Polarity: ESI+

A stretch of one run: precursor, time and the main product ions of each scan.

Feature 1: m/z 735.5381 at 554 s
91.054 -- 5; 175.133 -- 4; 203.102 -- 4; 209.115 -- 4; 231.138 -- 4;
235.008 -- 4; 235.156 -- 6; 275.255 -- 4; 282.277 -- 10; 294.882 -- 4;
368.339 -- 8; 431.262 -- 4; 438.290 -- 4; 439.288 -- 5; 478.360 -- 4;
505.357 -- 5; 509.320 -- 4; 613.899 -- 4; 732.499 -- 7; 732.587 -- 4;
733.508 -- 7; 735.537 -- 100

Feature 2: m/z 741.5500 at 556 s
133.084 -- 1; 141.104 -- 1; 173.181 -- 1; 227.146 -- 1; 231.137 -- 1;
234.834 -- 1; 238.823 -- 1; 289.248 -- 1; 331.216 -- 1; 352.263 -- 1;
485.290 -- 1; 516.449 -- 1; 664.871 -- 1; 737.503 -- 1; 737.539 -- 1;
737.592 -- 1; 739.508 -- 1; 739.571 -- 1; 741.548 -- 100

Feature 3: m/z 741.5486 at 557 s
117.092 -- 1; 513.335 -- 1; 541.375 -- 1; 738.637 -- 1; 739.543 -- 1;
741.550 -- 100

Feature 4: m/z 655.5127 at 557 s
107.067 -- 6; 113.058 -- 5; 146.108 -- 7; 160.121 -- 5; 168.125 -- 5;
174.088 -- 6; 186.148 -- 8; 211.092 -- 4; 219.154 -- 5; 228.150 -- 6;
305.877 -- 5; 307.117 -- 8; 308.307 -- 6; 403.258 -- 5; 460.302 -- 8;
484.897 -- 5; 634.573 -- 5; 652.580 -- 8; 653.416 -- 10; 653.495 -- 5;
653.536 -- 22; 655.513 -- 100

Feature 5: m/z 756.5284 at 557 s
166.108 -- 8; 190.894 -- 8; 225.097 -- 16; 232.046 -- 8; 243.171 -- 7;
274.074 -- 7; 282.281 -- 15; 351.251 -- 10; 369.914 -- 7; 392.240 -- 8;
395.376 -- 8; 416.896 -- 8; 425.369 -- 8; 428.287 -- 9; 448.824 -- 8;
586.450 -- 8; 595.370 -- 10; 662.783 -- 8; 753.553 -- 11; 753.997 -- 10;
754.562 -- 11; 756.527 -- 100

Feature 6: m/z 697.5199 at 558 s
162.915 -- 2; 167.100 -- 3; 175.134 -- 4; 186.975 -- 2; 190.901 -- 5;
199.159 -- 3; 208.077 -- 3; 246.195 -- 2; 251.231 -- 2; 253.159 -- 2;
345.207 -- 2; 347.245 -- 2; 351.218 -- 2; 377.759 -- 3; 415.300 -- 3;
533.402 -- 3; 555.435 -- 2; 657.475 -- 3; 694.525 -- 2; 695.466 -- 5;
695.541 -- 5; 697.521 -- 100

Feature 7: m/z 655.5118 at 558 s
175.133 -- 16; 223.805 -- 8; 248.160 -- 5; 253.178 -- 8; 262.177 -- 6;
273.198 -- 7; 283.809 -- 5; 320.886 -- 5; 323.240 -- 6; 333.163 -- 5;
361.232 -- 5; 373.236 -- 5; 431.217 -- 6; 441.976 -- 9; 485.244 -- 5;
575.388 -- 11; 575.888 -- 5; 621.420 -- 7; 652.560 -- 6; 653.376 -- 10;
653.532 -- 22; 655.511 -- 100

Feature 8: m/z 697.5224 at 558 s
87.046 -- 1; 131.078 -- 1; 167.131 -- 1; 172.954 -- 1; 175.131 -- 1;
181.117 -- 1; 190.900 -- 2; 191.901 -- 1; 207.070 -- 1; 229.109 -- 1;
283.260 -- 1; 292.873 -- 1; 351.262 -- 1; 373.236 -- 1; 380.261 -- 1;
401.176 -- 1; 408.360 -- 1; 694.339 -- 1; 694.561 -- 1; 695.530 -- 2;
696.014 -- 1; 697.522 -- 100

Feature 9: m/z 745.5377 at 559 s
101.097 -- 5; 115.112 -- 12; 137.106 -- 5; 173.152 -- 20; 185.134 -- 11;
214.156 -- 11; 233.176 -- 7; 243.168 -- 9; 247.160 -- 5; 301.222 -- 6;
330.740 -- 11; 339.872 -- 7; 351.179 -- 5; 411.160 -- 5; 545.766 -- 5;
707.427 -- 5; 723.615 -- 6; 741.547 -- 60; 742.551 -- 100; 742.640 -- 5;
743.553 -- 16; 745.548 -- 12

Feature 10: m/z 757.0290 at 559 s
117.054 -- 5; 117.089 -- 4; 154.094 -- 4; 214.157 -- 6; 224.112 -- 5;
239.122 -- 4; 241.052 -- 4; 243.139 -- 6; 295.154 -- 5; 326.306 -- 5;
327.304 -- 4; 389.250 -- 6; 395.363 -- 4; 411.358 -- 5; 424.346 -- 5;
563.018 -- 6; 594.451 -- 7; 748.387 -- 6; 753.470 -- 6; 754.572 -- 14;
755.501 -- 24; 757.032 -- 100

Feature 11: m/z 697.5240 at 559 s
497.349 -- 1; 695.537 -- 1; 697.523 -- 100

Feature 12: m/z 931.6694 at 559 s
180.146 -- 2; 193.122 -- 2; 196.089 -- 3; 209.125 -- 3; 237.083 -- 3;
314.167 -- 2; 354.164 -- 2; 399.188 -- 2; 400.986 -- 2; 412.931 -- 2;
488.214 -- 2; 625.419 -- 2; 629.326 -- 2; 704.463 -- 2; 733.465 -- 2;
762.777 -- 2; 765.511 -- 2; 825.458 -- 2; 927.640 -- 2; 928.683 -- 4;
929.650 -- 13; 931.667 -- 100

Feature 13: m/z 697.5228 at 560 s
533.415 -- 1; 695.439 -- 1; 697.523 -- 100

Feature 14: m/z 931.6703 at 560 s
130.096 -- 2; 227.189 -- 2; 283.075 -- 1; 317.235 -- 2; 365.345 -- 2;
397.275 -- 1; 443.141 -- 2; 444.062 -- 1; 506.351 -- 1; 537.350 -- 2;
553.313 -- 1; 559.471 -- 1; 627.380 -- 2; 632.385 -- 1; 676.414 -- 2;
703.450 -- 1; 703.490 -- 2; 836.564 -- 1; 909.748 -- 1; 927.877 -- 1;
929.649 -- 24; 931.669 -- 100

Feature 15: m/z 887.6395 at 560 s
90.978 -- 2; 101.060 -- 2; 260.847 -- 2; 283.262 -- 3; 309.131 -- 2;
315.186 -- 2; 419.214 -- 2; 499.689 -- 2; 552.336 -- 2; 596.418 -- 2;
622.033 -- 2; 629.367 -- 2; 630.445 -- 2; 710.379 -- 2; 802.791 -- 2;
873.615 -- 2; 882.637 -- 2; 882.920 -- 2; 884.362 -- 2; 885.613 -- 4;
885.665 -- 4; 887.646 -- 100

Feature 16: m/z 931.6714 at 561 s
169.083 -- 2; 178.130 -- 1; 227.197 -- 2; 283.264 -- 1; 381.010 -- 1;
421.303 -- 1; 475.256 -- 1; 476.277 -- 1; 483.319 -- 1; 525.392 -- 1;
537.261 -- 1; 675.408 -- 2; 703.464 -- 1; 731.484 -- 2; 759.616 -- 1;
827.475 -- 1; 893.136 -- 1; 927.674 -- 1; 927.714 -- 2; 928.160 -- 1;
929.653 -- 22; 931.669 -- 100

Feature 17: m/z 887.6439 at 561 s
131.084 -- 2; 157.115 -- 2; 195.798 -- 2; 226.043 -- 1; 258.074 -- 1;
265.260 -- 2; 302.220 -- 2; 351.159 -- 1; 454.985 -- 2; 550.338 -- 1;
580.461 -- 1; 587.363 -- 1; 631.406 -- 1; 645.511 -- 2; 659.429 -- 2;
756.524 -- 2; 774.679 -- 1; 834.237 -- 1; 837.602 -- 1; 884.648 -- 3;
885.632 -- 4; 887.644 -- 100

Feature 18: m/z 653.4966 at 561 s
137.129 -- 2; 172.091 -- 2; 195.148 -- 2; 211.086 -- 2; 219.182 -- 2;
247.829 -- 3; 264.266 -- 2; 267.845 -- 2; 280.236 -- 2; 313.165 -- 2;
314.966 -- 2; 325.220 -- 2; 369.341 -- 2; 431.278 -- 2; 539.373 -- 2;
547.394 -- 2; 553.859 -- 4; 622.420 -- 3; 649.911 -- 2; 650.481 -- 2;
651.530 -- 3; 653.497 -- 100

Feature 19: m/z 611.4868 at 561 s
126.098 -- 3; 181.085 -- 3; 227.199 -- 3; 258.258 -- 3; 267.157 -- 3;
268.178 -- 3; 278.106 -- 4; 283.270 -- 3; 293.174 -- 6; 297.181 -- 3;
309.325 -- 3; 313.268 -- 3; 315.151 -- 4; 381.104 -- 3; 415.256 -- 4;
563.529 -- 3; 573.515 -- 4; 590.557 -- 4; 608.409 -- 4; 608.906 -- 4;
609.468 -- 4; 611.485 -- 100

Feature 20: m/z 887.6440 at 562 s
81.072 -- 1; 136.029 -- 1; 185.125 -- 1; 241.087 -- 1; 256.236 -- 1;
283.259 -- 1; 365.307 -- 1; 426.195 -- 1; 453.331 -- 1; 556.800 -- 1;
629.492 -- 1; 687.462 -- 1; 687.510 -- 1; 882.675 -- 1; 883.592 -- 1;
883.675 -- 1; 883.982 -- 1; 884.670 -- 2; 885.352 -- 1; 885.559 -- 1;
885.631 -- 5; 887.642 -- 100

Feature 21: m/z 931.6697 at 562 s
91.061 -- 1; 124.087 -- 1; 230.962 -- 1; 233.174 -- 1; 284.272 -- 1;
296.148 -- 1; 407.335 -- 1; 545.435 -- 1; 653.975 -- 1; 673.023 -- 1;
703.410 -- 1; 758.011 -- 1; 761.570 -- 2; 763.605 -- 1; 819.352 -- 1;
824.705 -- 1; 851.577 -- 2; 915.876 -- 1; 927.724 -- 2; 928.710 -- 1;
929.655 -- 14; 931.670 -- 100

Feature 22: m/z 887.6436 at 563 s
154.088 -- 1; 190.909 -- 1; 227.207 -- 1; 231.124 -- 1; 267.178 -- 1;
283.259 -- 1; 547.108 -- 1; 622.032 -- 1; 631.402 -- 1; 687.501 -- 1;
701.431 -- 1; 816.570 -- 1; 869.619 -- 1; 883.641 -- 1; 885.132 -- 1;
885.635 -- 5; 886.111 -- 1; 887.642 -- 100

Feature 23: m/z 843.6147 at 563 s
233.175 -- 1; 253.105 -- 1; 286.854 -- 1; 299.154 -- 1; 428.117 -- 1;
449.055 -- 1; 469.315 -- 1; 583.326 -- 2; 615.413 -- 1; 643.447 -- 1;
663.624 -- 1; 680.588 -- 1; 722.793 -- 1; 756.527 -- 2; 790.202 -- 1;
800.903 -- 1; 839.222 -- 1; 840.614 -- 1; 840.800 -- 1; 841.496 -- 1;
841.634 -- 2; 843.617 -- 100

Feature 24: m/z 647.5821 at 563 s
108.085 -- 13; 113.073 -- 11; 117.090 -- 13; 154.096 -- 45; 171.122 -- 100;
172.123 -- 12; 195.152 -- 12; 217.109 -- 18; 227.198 -- 51; 228.204 -- 12;
233.183 -- 12; 255.226 -- 29; 282.278 -- 16; 392.314 -- 16; 399.406 -- 20;
405.215 -- 13; 409.351 -- 86; 410.360 -- 29; 644.760 -- 12; 645.364 -- 12;
645.469 -- 12; 647.582 -- 94

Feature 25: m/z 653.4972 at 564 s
651.464 -- 1; 651.521 -- 1; 653.496 -- 100

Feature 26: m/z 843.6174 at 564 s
137.065 -- 1; 211.206 -- 1; 217.113 -- 1; 270.245 -- 1; 325.197 -- 1;
328.223 -- 1; 360.754 -- 1; 539.269 -- 1; 545.363 -- 1; 574.236 -- 1;
587.370 -- 1; 616.423 -- 1; 643.438 -- 1; 662.628 -- 1; 704.534 -- 1;
721.711 -- 1; 758.523 -- 1; 839.612 -- 1; 840.573 -- 1; 841.594 -- 2;
841.647 -- 1; 843.620 -- 100

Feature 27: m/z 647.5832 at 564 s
108.086 -- 21; 154.095 -- 58; 171.123 -- 100; 172.095 -- 14; 184.108 -- 12;
227.203 -- 26; 236.153 -- 13; 282.280 -- 16; 283.261 -- 41; 307.119 -- 14;
343.218 -- 18; 392.323 -- 12; 396.179 -- 16; 409.353 -- 65; 410.359 -- 20;
482.815 -- 14; 505.405 -- 12; 631.483 -- 14; 644.515 -- 19; 645.468 -- 24;
645.542 -- 16; 647.583 -- 65

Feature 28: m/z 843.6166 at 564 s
587.372 -- 1; 839.603 -- 1; 841.606 -- 1; 843.616 -- 100

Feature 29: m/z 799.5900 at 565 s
115.080 -- 1; 117.091 -- 2; 133.085 -- 1; 190.892 -- 1; 255.239 -- 1;
280.267 -- 1; 285.281 -- 1; 310.800 -- 1; 311.865 -- 1; 373.259 -- 1;
469.290 -- 1; 482.308 -- 1; 504.375 -- 1; 520.292 -- 1; 543.356 -- 1;
544.360 -- 1; 623.473 -- 1; 629.420 -- 1; 633.511 -- 1; 795.459 -- 1;
795.589 -- 1; 799.590 -- 100

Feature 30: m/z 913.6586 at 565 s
124.087 -- 1; 177.112 -- 1; 227.197 -- 5; 283.250 -- 3; 293.192 -- 2;
369.246 -- 2; 377.896 -- 2; 458.757 -- 2; 548.292 -- 2; 597.475 -- 2;
631.413 -- 2; 700.493 -- 1; 745.478 -- 1; 788.055 -- 2; 812.980 -- 2;
814.555 -- 3; 846.746 -- 2; 850.513 -- 1; 853.730 -- 1; 910.714 -- 2;
911.662 -- 2; 913.658 -- 100

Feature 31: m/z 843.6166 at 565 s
587.367 -- 1; 643.445 -- 1; 841.597 -- 1; 843.618 -- 100

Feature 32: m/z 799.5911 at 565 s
123.122 -- 1; 173.080 -- 1; 256.230 -- 1; 571.383 -- 1; 599.427 -- 1;
752.773 -- 1; 758.588 -- 1; 796.536 -- 1; 796.606 -- 1; 797.507 -- 1;
797.564 -- 1; 799.591 -- 100

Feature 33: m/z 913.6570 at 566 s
160.913 -- 1; 198.092 -- 1; 255.241 -- 2; 283.266 -- 3; 309.281 -- 1;
312.299 -- 1; 353.114 -- 1; 364.178 -- 1; 398.241 -- 1; 449.246 -- 1;
449.360 -- 1; 521.261 -- 1; 547.374 -- 1; 561.410 -- 1; 580.898 -- 1;
627.438 -- 1; 632.410 -- 1; 703.421 -- 1; 845.569 -- 2; 909.548 -- 1;
911.684 -- 2; 913.658 -- 100

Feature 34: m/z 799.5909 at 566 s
543.354 -- 1; 599.411 -- 1; 797.645 -- 1; 799.590 -- 100

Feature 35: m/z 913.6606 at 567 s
117.091 -- 1; 184.861 -- 1; 220.219 -- 1; 227.196 -- 1; 265.167 -- 1;
396.774 -- 1; 410.316 -- 1; 411.244 -- 1; 559.397 -- 1; 631.403 -- 1;
669.498 -- 1; 713.481 -- 1; 714.478 -- 1; 740.541 -- 1; 749.017 -- 2;
824.544 -- 1; 899.669 -- 1; 905.926 -- 1; 909.709 -- 1; 911.083 -- 1;
911.675 -- 2; 913.656 -- 100

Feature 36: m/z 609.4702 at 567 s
607.373 -- 1; 607.487 -- 1; 609.470 -- 100

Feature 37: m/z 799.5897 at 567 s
543.350 -- 1; 797.563 -- 1; 797.620 -- 1; 799.591 -- 100

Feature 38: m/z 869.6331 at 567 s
175.138 -- 1; 227.201 -- 2; 228.191 -- 1; 302.812 -- 1; 365.123 -- 1;
587.375 -- 2; 670.459 -- 1; 866.656 -- 1; 867.589 -- 2; 867.646 -- 1;
869.633 -- 100

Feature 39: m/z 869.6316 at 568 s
99.117 -- 1; 123.121 -- 1; 196.138 -- 1; 227.201 -- 1; 283.259 -- 1;
487.371 -- 1; 587.387 -- 1; 669.457 -- 1; 735.494 -- 1; 865.589 -- 1;
866.669 -- 1; 866.997 -- 1; 867.078 -- 1; 867.639 -- 1; 867.683 -- 1;
869.633 -- 100

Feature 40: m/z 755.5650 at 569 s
555.387 -- 1; 753.483 -- 1; 753.579 -- 1; 755.564 -- 100

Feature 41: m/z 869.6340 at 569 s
124.077 -- 1; 280.130 -- 1; 283.273 -- 1; 533.776 -- 1; 546.045 -- 1;
587.367 -- 1; 659.447 -- 1; 783.523 -- 1; 786.068 -- 1; 842.388 -- 1;
867.501 -- 1; 867.628 -- 1; 867.898 -- 1; 869.632 -- 100

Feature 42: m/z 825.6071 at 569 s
87.046 -- 1; 227.199 -- 2; 255.235 -- 1; 283.259 -- 1; 365.995 -- 1;
452.134 -- 1; 540.367 -- 1; 543.351 -- 1; 604.422 -- 1; 625.429 -- 1;
748.526 -- 1; 754.503 -- 1; 816.849 -- 1; 821.576 -- 1; 821.630 -- 1;
822.631 -- 1; 823.436 -- 1; 823.559 -- 1; 823.617 -- 1; 825.608 -- 100

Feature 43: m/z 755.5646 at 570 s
283.260 -- 1; 753.485 -- 1; 753.570 -- 1; 755.564 -- 100

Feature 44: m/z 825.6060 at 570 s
108.082 -- 1; 123.038 -- 1; 227.195 -- 1; 228.204 -- 1; 543.347 -- 1;
555.425 -- 1; 625.438 -- 1; 626.432 -- 1; 641.931 -- 1; 821.579 -- 1;
822.075 -- 1; 822.556 -- 1; 823.553 -- 1; 825.607 -- 100

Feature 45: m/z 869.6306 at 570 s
85.068 -- 1; 166.116 -- 1; 228.206 -- 1; 313.127 -- 1; 437.308 -- 1;
499.366 -- 1; 587.377 -- 1; 669.452 -- 1; 785.565 -- 1; 786.558 -- 1;
857.491 -- 1; 866.241 -- 1; 867.626 -- 1; 869.632 -- 100

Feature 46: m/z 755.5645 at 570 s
499.359 -- 1; 755.564 -- 100

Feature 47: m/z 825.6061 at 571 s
227.196 -- 1; 283.267 -- 1; 625.431 -- 1; 821.640 -- 1; 823.547 -- 1;
825.606 -- 100

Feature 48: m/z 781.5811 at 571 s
215.150 -- 1; 217.107 -- 1; 229.129 -- 1; 229.919 -- 1; 284.250 -- 1;
309.289 -- 1; 364.259 -- 1; 367.267 -- 1; 457.306 -- 1; 495.316 -- 1;
499.336 -- 1; 529.361 -- 1; 555.391 -- 1; 581.403 -- 1; 704.210 -- 1;
720.475 -- 1; 739.023 -- 1; 768.757 -- 1; 777.607 -- 1; 778.654 -- 1;
779.585 -- 2; 781.581 -- 100

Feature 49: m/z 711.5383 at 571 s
110.106 -- 1; 117.093 -- 1; 124.084 -- 1; 166.128 -- 1; 173.114 -- 1;
193.086 -- 1; 215.015 -- 1; 215.148 -- 1; 217.106 -- 1; 247.829 -- 1;
255.220 -- 1; 267.238 -- 1; 322.217 -- 1; 477.322 -- 1; 547.411 -- 1;
547.461 -- 1; 549.414 -- 1; 609.422 -- 1; 708.577 -- 1; 709.446 -- 1;
709.502 -- 1; 711.539 -- 100

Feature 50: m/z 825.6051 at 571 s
137.105 -- 1; 166.130 -- 1; 227.191 -- 1; 234.148 -- 1; 311.155 -- 1;
374.222 -- 1; 625.425 -- 2; 640.579 -- 1; 793.149 -- 1; 821.546 -- 1;
821.658 -- 1; 823.154 -- 1; 825.606 -- 100

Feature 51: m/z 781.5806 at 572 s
117.083 -- 1; 255.223 -- 1; 283.266 -- 1; 284.268 -- 1; 311.155 -- 1;
349.168 -- 1; 499.326 -- 1; 581.406 -- 1; 699.468 -- 1; 777.570 -- 1;
779.467 -- 1; 779.565 -- 1; 779.657 -- 1; 781.581 -- 100

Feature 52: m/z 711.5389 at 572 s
117.094 -- 1; 204.174 -- 1; 267.180 -- 1; 291.203 -- 1; 323.239 -- 1;
483.328 -- 1; 487.356 -- 1; 541.353 -- 1; 549.418 -- 1; 569.401 -- 1;
576.912 -- 1; 701.406 -- 1; 708.584 -- 1; 709.445 -- 1; 709.503 -- 1;
709.569 -- 2; 711.538 -- 100

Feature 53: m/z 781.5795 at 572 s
124.069 -- 1; 166.126 -- 1; 227.203 -- 1; 253.220 -- 1; 311.285 -- 1;
361.241 -- 1; 459.143 -- 1; 478.319 -- 1; 499.328 -- 1; 555.423 -- 1;
581.409 -- 1; 611.462 -- 1; 643.452 -- 1; 726.176 -- 1; 779.582 -- 1;
781.580 -- 100

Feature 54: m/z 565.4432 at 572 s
121.100 -- 2; 156.171 -- 1; 192.147 -- 1; 209.124 -- 2; 230.873 -- 1;
262.254 -- 3; 264.299 -- 1; 299.176 -- 2; 300.297 -- 1; 310.305 -- 3;
327.339 -- 1; 380.211 -- 2; 401.106 -- 1; 497.246 -- 2; 509.045 -- 2;
524.645 -- 2; 544.497 -- 2; 546.504 -- 2; 562.372 -- 2; 562.521 -- 3;
563.426 -- 1; 565.443 -- 100

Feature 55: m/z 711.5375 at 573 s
117.093 -- 1; 175.130 -- 1; 209.079 -- 1; 274.956 -- 1; 330.713 -- 1;
350.222 -- 1; 379.198 -- 1; 380.242 -- 1; 408.017 -- 1; 411.360 -- 1;
415.292 -- 1; 441.301 -- 1; 441.354 -- 1; 455.292 -- 1; 546.864 -- 1;
689.060 -- 1; 689.669 -- 1; 693.602 -- 1; 703.315 -- 1; 709.472 -- 1;
709.523 -- 1; 711.539 -- 100

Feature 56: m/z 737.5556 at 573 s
103.074 -- 2; 133.087 -- 2; 177.124 -- 2; 228.195 -- 3; 273.182 -- 2;
283.262 -- 3; 299.256 -- 3; 305.869 -- 2; 306.205 -- 2; 335.183 -- 2;
353.272 -- 2; 439.264 -- 2; 570.197 -- 2; 570.400 -- 2; 649.917 -- 2;
716.566 -- 2; 734.007 -- 2; 735.480 -- 2; 735.565 -- 2; 735.621 -- 2;
735.650 -- 2; 737.553 -- 100

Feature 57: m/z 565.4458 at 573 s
125.097 -- 5; 156.939 -- 4; 179.067 -- 5; 183.097 -- 4; 197.070 -- 4;
256.262 -- 4; 262.255 -- 6; 282.279 -- 8; 286.133 -- 4; 310.278 -- 4;
310.319 -- 9; 323.007 -- 4; 337.191 -- 4; 381.152 -- 5; 503.195 -- 4;
516.372 -- 5; 523.008 -- 4; 546.528 -- 4; 563.352 -- 5; 563.386 -- 6;
563.466 -- 5; 565.443 -- 100

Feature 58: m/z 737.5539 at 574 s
87.046 -- 1; 137.107 -- 1; 175.132 -- 1; 198.020 -- 1; 201.109 -- 1;
239.920 -- 1; 284.263 -- 1; 331.179 -- 1; 380.737 -- 1; 391.297 -- 1;
410.294 -- 1; 442.842 -- 1; 527.782 -- 1; 556.329 -- 1; 583.383 -- 1;
704.976 -- 1; 715.468 -- 1; 735.105 -- 1; 735.338 -- 1; 735.412 -- 2;
735.505 -- 2; 737.555 -- 100

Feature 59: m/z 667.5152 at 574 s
117.090 -- 7; 157.101 -- 4; 166.131 -- 5; 195.144 -- 5; 227.101 -- 5;
237.142 -- 6; 257.197 -- 5; 283.266 -- 10; 291.215 -- 4; 327.117 -- 4;
331.159 -- 5; 398.279 -- 5; 480.281 -- 4; 496.831 -- 4; 554.878 -- 7;
592.316 -- 5; 664.464 -- 6; 665.325 -- 11; 665.391 -- 7; 665.443 -- 10;
665.519 -- 8; 667.508 -- 100

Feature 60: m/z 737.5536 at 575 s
117.091 -- 1; 132.102 -- 1; 165.053 -- 1; 175.126 -- 1; 179.116 -- 1;
209.797 -- 1; 219.140 -- 1; 227.200 -- 1; 455.297 -- 1; 458.303 -- 1;
485.330 -- 1; 566.458 -- 1; 705.493 -- 1; 725.633 -- 1; 733.576 -- 1;
734.476 -- 1; 734.625 -- 1; 735.034 -- 1; 735.409 -- 1; 735.469 -- 1;
735.583 -- 1; 737.556 -- 100

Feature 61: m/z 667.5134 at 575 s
81.032 -- 4; 115.964 -- 5; 117.089 -- 9; 145.098 -- 4; 157.123 -- 7;
171.110 -- 5; 211.115 -- 6; 228.817 -- 5; 243.177 -- 5; 310.190 -- 4;
317.892 -- 5; 363.919 -- 6; 409.305 -- 4; 451.131 -- 4; 505.328 -- 5;
524.389 -- 5; 528.467 -- 5; 664.459 -- 10; 665.448 -- 5; 665.484 -- 7;
665.554 -- 5; 667.514 -- 100

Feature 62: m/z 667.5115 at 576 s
118.075 -- 3; 123.036 -- 3; 161.095 -- 3; 203.091 -- 3; 228.195 -- 4;
267.177 -- 3; 305.870 -- 4; 310.285 -- 3; 321.171 -- 3; 327.168 -- 4;
329.173 -- 3; 373.348 -- 3; 376.996 -- 3; 386.676 -- 3; 439.222 -- 3;
479.336 -- 4; 486.329 -- 3; 505.339 -- 3; 641.956 -- 3; 665.433 -- 4;
665.532 -- 4; 667.513 -- 100

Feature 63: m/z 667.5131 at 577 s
117.092 -- 3; 146.097 -- 4; 201.863 -- 3; 215.158 -- 5; 223.092 -- 4;
267.177 -- 4; 283.262 -- 5; 305.189 -- 4; 321.146 -- 4; 333.135 -- 4;
337.102 -- 5; 346.145 -- 4; 389.251 -- 6; 403.275 -- 3; 418.338 -- 10;
447.293 -- 4; 495.837 -- 4; 563.388 -- 6; 665.356 -- 4; 665.441 -- 9;
665.539 -- 6; 667.512 -- 100
